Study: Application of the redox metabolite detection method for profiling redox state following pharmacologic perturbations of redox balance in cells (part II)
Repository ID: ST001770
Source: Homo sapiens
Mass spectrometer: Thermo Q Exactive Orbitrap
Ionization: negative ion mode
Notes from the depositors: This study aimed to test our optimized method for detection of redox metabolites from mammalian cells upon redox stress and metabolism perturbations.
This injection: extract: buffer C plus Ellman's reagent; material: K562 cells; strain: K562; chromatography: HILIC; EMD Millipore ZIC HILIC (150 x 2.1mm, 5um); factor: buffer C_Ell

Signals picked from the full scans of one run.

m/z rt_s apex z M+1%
371.084 551 4.9e6 1 14
175.031 553 4.1e6 - -
379.070 553 2.2e6 - -
365.037 553 1.5e6 1 16
115.004 555 3.4e7 - -
456.087 555 3.2e6 - -
175.085 555 2.2e6 - -
838.141 555 1.7e6 - -
189.004 555 1.6e6 - -
368.056 555 1.1e6 - -
124.007 557 7.5e7 1 2
175.032 557 1.5e7 - -
175.016 557 1.3e7 - -
175.013 557 6.8e6 - -
249.022 557 2.6e6 1 10
175.009 557 1.9e6 - -
271.004 557 1.7e6 - -
322.022 557 1.5e6 1 21
300.040 559 3.4e7 1 9
174.963 559 3.8e6 - -
175.011 559 2.3e6 - -
113.036 559 2.2e6 - -
358.047 559 2.1e6 - -
175.017 561 2.0e7 - -
87.009 561 1.2e7 1 3
131.046 561 1.2e7 - -
73.029 561 1.3e6 - -
175.025 563 3.0e9 1 7
115.004 563 7.5e7 1 4
174.017 563 7.3e6 - -
375.003 563 1.7e6 1 5
351.058 566 1.0e8 1 13
359.043 566 7.9e6 1 12
127.004 566 4.6e6 - -
175.088 566 3.8e6 - -
175.041 566 2.1e6 - -
112.988 566 1.7e6 - -
373.040 568 6.8e6 1 15
175.038 568 2.9e6 - -
174.964 568 2.4e6 - -
254.991 570 4.7e6 1 7
315.013 570 1.1e6 1 25
394.966 570 1.1e6 1 27
135.030 572 3.6e6 - -
175.088 572 1.2e6 - -
406.010 574 2.5e6 1 15
229.977 574 1.1e6 - -
385.063 575 2.4e6 1 14
121.030 576 3.2e6 1 8
534.123 576 2.8e6 1 19
134.047 576 2.5e6 - -
390.082 576 1.6e6 - -
367.053 577 8.4e6 1 13
165.020 578 1.0e7 1 10
102.056 578 1.8e6 - -
214.049 581 9.5e6 1 5
104.035 581 4.3e6 - -
130.051 581 1.9e6 - -
358.092 581 1.2e6 1 11
96.970 583 2.7e7 - -
182.059 583 2.5e7 1 6
244.059 583 2.4e7 1 7
280.036 583 3.1e6 1 5
122.985 583 2.5e6 - -
168.043 583 1.9e6 - -
154.028 583 1.1e6 - -
146.046 585 1.4e8 1 6
174.041 585 1.0e8 1 5
128.035 585 1.8e7 1 5
102.056 585 8.3e6 1 4
329.113 585 5.4e6 1 12
152.012 585 1.9e6 - -
114.020 585 1.2e6 - -
350.074 587 3.5e6 1 16
686.125 591 2.2e6 1 27
503.055 596 8.7e7 1 20
304.061 596 4.0e7 1 10
153.997 596 3.3e7 1 6
132.030 596 2.6e7 1 4
251.024 596 2.0e6 2 16
171.007 598 1.0e7 1 4
347.039 598 3.3e6 1 10
487.101 603 2.9e6 1 15
428.027 603 1.1e6 1 17
426.023 604 3.6e6 1 14
714.095 604 1.1e6 1 23
112.052 606 1.0e6 - -
210.029 608 2.4e7 1 5
78.959 608 6.4e6 - -
421.065 608 4.8e6 1 10
192.018 608 2.6e6 - -
632.103 608 1.2e6 1 14
88.040 608 1.1e6 - -
606.076 611 4.0e7 1 20
277.944 611 1.4e7 1 7
302.534 611 4.8e6 2 19
121.030 611 1.8e6 - -
91.022 611 1.1e6 - -
613.143 612 3.6e6 1 23
117.019 613 5.8e6 1 5
273.038 613 1.8e6 1 10
361.019 615 2.1e6 1 10
168.991 615 1.4e6 - -
253.050 621 1.1e6 1 8
191.020 624 1.5e7 1 7
147.030 624 1.0e7 1 5
209.031 624 3.0e6 1 7
87.009 624 3.0e6 1 3
111.009 624 1.3e6 1 6
401.058 624 1.2e6 1 14
383.048 624 1.1e6 1 14
145.015 628 3.1e6 1 5
101.025 628 2.0e6 1 5
75.009 630 1.2e6 - -
163.025 632 1.8e6 1 5
96.970 634 8.9e6 - -
229.012 636 1.2e6 1 6
245.972 638 7.4e6 1 8
314.906 639 2.4e6 - -
78.959 641 5.3e6 - -
414.847 641 2.7e6 1 5
512.823 641 2.2e6 1 6
412.883 641 1.8e6 1 1
96.970 643 3.6e7 - -
333.060 643 2.0e6 1 11
221.060 643 1.9e6 1 7
105.019 645 3.2e6 - -
94.981 645 1.1e6 - -
480.983 646 2.6e6 1 10
133.014 647 4.7e7 1 4
292.924 647 6.3e6 - -
115.004 647 4.8e6 1 6
168.991 647 1.3e6 - -
216.929 647 1.2e6 - -
179.056 650 6.4e7 1 7
194.947 650 3.5e7 1 0
176.936 650 2.2e7 - -
161.046 650 3.5e6 1 6
158.926 650 1.4e6 - -
357.000 651 4.2e6 1 8
277.033 651 3.6e6 1 8
259.023 652 7.8e6 1 7
445.054 652 1.3e6 1 13
289.033 654 3.4e6 1 10
387.011 654 1.2e6 1 9
105.019 656 3.0e6 - -
94.981 658 1.1e6 - -
505.989 659 5.7e7 1 12
426.023 660 6.1e6 1 12
527.957 660 4.4e6 1 27
263.475 660 3.3e6 2 23
135.030 667 4.6e7 1 5
565.049 667 3.5e7 1 17
207.015 667 1.2e7 1 7
423.023 667 5.6e6 1 14
282.020 667 1.9e6 2 19
402.996 667 1.8e6 1 11
422.027 667 1.3e6 - -
319.044 671 1.2e6 - -
259.023 680 8.5e6 1 7
303.084 680 3.2e6 1 11
425.081 680 2.3e6 1 15
128.035 680 1.4e6 - -
254.991 680 1.2e6 1 8
121.030 680 1.1e6 - -
357.000 680 1.0e6 1 7
393.008 684 1.5e6 1 9
184.986 686 2.8e6 1 3
121.030 686 1.0e6 - -
261.949 689 1.7e6 1 8
94.981 689 1.1e6 - -
118.999 693 1.3e6 1 4
121.030 702 1.1e6 - -
166.975 708 2.0e6 1 3
611.148 710 2.6e6 1 23
209.031 710 2.2e6 1 7
165.041 713 3.0e6 1 6
88.988 715 4.8e6 1 2
96.960 719 1.9e6 - -
128.035 721 1.2e6 - -
504.930 724 1.7e6 1 21
482.961 725 2.0e7 1 10
402.996 726 1.6e6 1 10
251.962 726 1.1e6 2 22
96.960 728 2.7e7 - -
194.928 728 2.3e7 1 0
129.020 728 1.9e6 1 6
98.956 728 1.5e6 - -
173.009 730 3.3e6 1 6
216.910 730 1.7e6 - -
128.035 730 1.3e6 - -
94.981 730 1.1e6 - -
191.020 737 3.3e7 1 7
111.009 737 2.2e6 1 5
154.015 737 1.0e6 1 6
338.989 741 3.7e6 - -
604.071 741 1.5e6 1 19
128.035 743 1.1e6 - -
481.978 745 5.4e6 1 11
106.996 748 1.2e6 - -
96.970 752 1.4e6 - -
91.022 756 1.0e6 - -
123.999 761 5.9e6 - -
197.996 763 3.1e6 1 8
110.991 763 1.3e6 - -
197.974 763 1.1e6 - -
197.987 765 4.6e8 1 8
153.997 765 5.3e7 1 6
106.996 765 9.2e6 1 7
152.989 765 6.6e6 1 6
108.004 765 3.5e6 1 8
122.991 765 2.5e6 1 9
219.969 765 1.3e6 - -
213.982 765 1.1e6 - -
418.963 766 1.2e6 - -
197.977 767 3.8e6 - -
151.994 767 2.6e6 1 9
198.986 767 2.4e6 - -
197.995 767 1.7e6 - -
197.999 767 1.3e6 - -
216.015 778 1.6e6 1 8
579.029 779 5.4e6 1 17
521.984 787 2.6e6 1 13
94.981 804 1.1e6 - -
128.035 806 1.1e6 - -
175.025 811 4.7e6 1 7
94.981 811 1.0e6 - -
145.098 813 2.4e6 1 6
302.052 815 2.6e6 1 11
320.063 816 6.4e6 1 12
128.035 837 1.1e6 - -
94.981 839 1.2e6 - -
521.328 847 4.1e6 - -
347.217 847 2.7e6 1 13
173.105 848 4.6e7 1 6
131.083 848 8.6e6 - -
128.035 848 1.0e6 - -
91.022 848 1.0e6 - -
695.444 849 1.9e6 1 30
369.199 852 2.8e6 1 13
195.087 861 1.2e6 - -
94.981 861 1.1e6 - -
91.022 867 1.1e6 - -
410.961 935 4.0e6 1 16
228.932 1136 6.7e7 1 3
294.904 1136 3.7e7 1 4
334.896 1136 3.7e7 1 3
400.868 1136 3.4e7 1 6
162.960 1136 3.0e7 1 1
440.861 1136 1.5e7 1 5
140.978 1136 1.1e7 - -
166.957 1136 1.0e7 1 3
506.832 1136 8.8e6 - -
367.883 1136 7.7e6 - -
312.914 1136 6.1e6 1 5
546.825 1136 4.9e6 - -
184.968 1136 4.8e6 - -
144.976 1136 2.5e6 - -
559.816 1136 1.5e6 - -
272.922 1136 1.5e6 - -
632.795 1136 1.4e6 1 16
685.779 1136 1.2e6 1 12
347.886 1137 8.6e6 - -
188.939 1138 6.6e7 1 3
206.950 1138 1.2e7 - -
612.799 1138 7.1e6 1 8
824.729 1138 4.8e6 1 11
930.694 1138 2.8e6 1 16
718.764 1138 2.2e6 - -
96.988 1138 1.4e6 - -
665.781 1138 1.1e6 - -
122.968 1141 5.4e7 1 1
100.986 1141 2.3e7 1 2
579.812 1143 1.5e6 1 14
268.924 1145 6.8e6 - -
204.913 1171 1.9e6 1 2
72.970 1173 1.8e6 - -
138.942 1175 2.0e6 - -
118.958 1177 1.4e6 - -
72.970 1180 7.3e6 - -
220.887 1181 3.8e6 1 3
276.854 1182 1.6e6 1 3
358.800 1183 1.1e6 1 6
236.861 1186 1.7e7 1 2
154.916 1186 5.7e6 1 1
292.828 1186 4.6e6 1 2
374.774 1186 2.9e6 1 4
336.818 1186 2.2e6 - -
430.741 1186 1.1e6 1 4
116.960 1188 2.4e7 1 1
160.950 1188 6.9e6 1 2
198.905 1188 5.4e6 1 3
138.942 1190 1.2e6 - -
